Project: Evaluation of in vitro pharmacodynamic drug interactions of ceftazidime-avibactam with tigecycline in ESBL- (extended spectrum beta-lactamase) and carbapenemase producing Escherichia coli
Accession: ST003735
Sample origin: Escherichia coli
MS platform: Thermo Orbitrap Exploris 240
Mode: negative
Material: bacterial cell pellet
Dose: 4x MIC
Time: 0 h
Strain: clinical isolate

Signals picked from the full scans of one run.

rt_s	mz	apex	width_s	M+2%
221	130.041	1.4e5	2	-
221	124.052	1.4e5	2	-
221	92.025	1.3e5	2	-
221	157.052	1.1e5	4	-
221	133.052	1.1e5	2	-
221	171.068	1.1e5	2	-
221	131.036	1.0e5	3	-
221	120.057	1.0e5	2	-
221	105.046	9.4e4	3	-
221	65.999	9.2e4	2	-
221	90.010	8.3e4	5	-
221	118.041	8.2e4	4	-
222	61.018	2.2e6	6	-
222	73.030	1.2e6	6	-
222	326.045	7.7e4	16	-
223	152.030	8.6e5	6	-
223	108.020	2.8e5	18	-
223	151.001	7.7e4	6	-
223	152.023	2.5e5	5	-
223	151.022	1.5e5	3	-
223	208.985	8.5e4	17	-
225	171.068	1.1e5	3	-
225	151.051	8.9e4	2	-
225	179.035	7.7e4	13	-
225	60.018	1.1e5	6	-
226	241.120	1.0e6	14	-
226	304.115	1.6e5	13	-
226	151.030	1.4e5	16	-
226	151.022	1.2e5	10	-
227	61.018	2.1e6	3	-
227	152.030	9.6e5	4	-
227	151.052	9.7e4	9	-
227	303.060	7.9e4	13	-
227	214.022	4.9e5	23	-
227	152.023	2.6e5	8	-
227	236.004	2.6e5	23	-
228	155.002	5.3e5	16	-
228	158.939	9.5e4	161	-
229	250.923	9.2e4	16	-
230	170.092	9.7e5	11	-
230	325.042	6.0e5	16	-
230	341.016	2.7e5	14	-
230	250.951	2.2e5	21	-
230	248.925	1.4e5	16	-
230	61.020	7.4e4	3	-
231	182.032	7.4e4	18	-
232	106.041	1.5e6	3	-
232	73.030	1.2e6	11	-
232	65.015	3.2e5	7	-
232	186.114	1.3e5	13	-
232	107.036	1.2e5	4	-
232	124.052	8.8e4	4	-
232	291.102	7.2e4	12	-
233	61.018	2.2e6	4	-
233	348.160	7.2e4	16	-
234	170.092	1.3e6	4	-
234	149.046	9.2e4	18	-
235	132.868	6.0e5	5	-
236	61.018	2.0e6	2	-
237	73.030	1.1e6	8	-
238	196.011	1.1e5	22	-
238	155.002	4.5e5	4	-
240	117.056	9.0e4	21	-
241	61.018	2.1e6	6	-
241	65.015	4.1e5	8	-
241	109.041	1.6e5	3	-
241	145.052	1.3e5	3	-
241	107.036	1.3e5	3	-
241	130.041	9.4e4	4	-
241	132.057	9.3e4	3	-
241	107.045	7.2e4	4	-
242	170.092	1.9e6	8	-
242	146.966	5.8e5	3	-
242	169.834	8.9e4	13	-
243	61.018	2.1e6	2	-
244	61.018	2.0e6	3	-
244	208.935	8.0e4	41	-
244	136.863	1.3e5	6	-
245	61.018	2.1e6	5	-
245	155.002	4.8e5	8	-
245	316.188	1.0e5	16	-
247	106.041	1.7e6	2	-
247	141.017	1.2e6	8	-
247	73.030	1.0e6	11	-
247	83.025	4.7e5	12	-
247	65.015	4.2e5	9	-
247	156.991	3.2e5	11	-
247	87.009	2.7e5	18	-
247	109.041	1.5e5	3	-
247	91.030	1.5e5	4	-
247	145.052	1.1e5	3	-
247	107.036	1.0e5	3	-
247	132.057	8.7e4	3	-
247	130.041	7.8e4	3	-
247	133.052	7.5e4	3	-
247	157.052	7.2e4	3	-
247	194.906	3.0e5	31	-
248	227.104	8.4e4	43	-
249	61.018	2.0e6	3	-
249	146.966	6.3e5	11	-
249	259.130	1.8e5	15	-
249	304.979	9.7e4	38	-
251	61.018	2.1e6	2	-
252	283.069	4.6e5	13	-
252	136.863	1.3e5	4	-
253	146.966	6.3e5	4	-
253	155.002	4.5e5	8	-
254	232.925	7.2e4	38	-
254	236.953	9.5e4	35	-
256	141.017	1.2e6	6	-
256	146.966	6.1e5	5	-
256	65.015	3.1e5	10	-
256	61.018	2.1e6	3	-
256	136.863	1.5e5	4	-
256	179.038	1.2e5	8	-
257	61.018	2.1e6	3	-
259	141.017	1.2e6	3	-
260	61.018	2.1e6	4	-
260	169.089	1.2e5	19	-
261	349.077	1.6e5	12	-
261	136.863	1.6e5	6	-
261	133.992	1.1e5	75	-
262	303.050	1.5e5	11	36
262	365.051	8.1e4	14	-
263	106.041	9.3e5	3	-
263	535.154	8.8e4	9	-
264	330.069	3.7e5	11	-
264	119.017	1.9e5	202	-
264	171.068	9.3e4	3	-
264	61.018	2.2e6	11	-
264	146.966	5.9e5	6	-
267	179.038	1.2e5	9	-
268	137.105	1.6e6	6	-
269	136.863	1.5e5	7	-
270	61.018	2.1e6	3	-
271	130.088	3.5e5	23	-
271	261.125	2.4e5	16	-
271	241.120	1.0e5	15	-
272	106.041	3.5e5	3	-
274	130.087	3.8e5	3	-
274	169.089	1.4e5	19	-
274	259.076	9.7e4	14	-
274	146.966	9.1e5	10	-
276	65.015	2.5e5	8	-
276	180.924	1.8e5	50	-
276	61.018	2.1e6	6	-
276	106.041	2.1e5	2	-
278	61.018	2.1e6	3	-
278	179.038	1.0e5	3	-
279	106.041	3.3e5	2	-
279	137.105	2.0e6	13	-
279	61.989	7.4e4	4	-
280	130.087	4.5e5	7	-
280	65.015	3.0e5	45	-
280	136.863	1.8e5	11	-
282	170.833	6.5e5	16	-
282	172.830	2.9e5	16	38
282	136.863	1.8e5	3	-
282	223.799	1.2e5	24	-
282	172.832	8.5e4	16	-
282	61.988	8.4e4	3	-
283	61.018	2.1e6	4	-
283	156.991	3.7e5	19	-
283	179.038	9.9e4	7	-
283	182.922	7.8e4	22	-
283	168.836	4.1e5	13	-
283	197.852	2.1e5	13	29
283	221.801	1.1e5	23	-
284	195.855	1.7e5	14	-
285	164.072	4.5e5	31	-
285	136.863	2.0e5	2	-
286	141.017	1.5e6	32	-
287	73.030	8.8e5	12	-
287	179.038	9.4e4	7	-
288	170.087	8.4e4	9	-
289	115.040	1.8e5	17	-
291	146.966	2.1e6	17	-
291	106.041	1.7e5	8	-
291	170.122	1.1e5	5	-
291	235.020	7.9e4	9	-
292	125.901	1.3e5	18	-
292	133.016	8.1e4	8	-
293	267.233	3.5e5	170	-
293	170.087	2.7e5	12	-
294	343.124	2.0e5	9	-
294	222.044	7.8e4	11	-
294	359.098	1.1e5	9	-
294	321.142	9.9e4	8	-
294	179.038	9.8e4	8	-
295	170.086	1.3e5	16	-
296	132.868	8.8e5	19	-
296	170.061	2.0e5	3	-
296	346.054	1.1e5	13	-
297	171.095	1.4e6	13	-
297	254.221	2.8e5	113	-
297	136.863	2.1e5	29	-
297	344.058	1.5e5	13	-
297	445.176	9.3e4	10	-
297	181.048	9.1e4	9	-
297	153.065	1.4e6	13	-
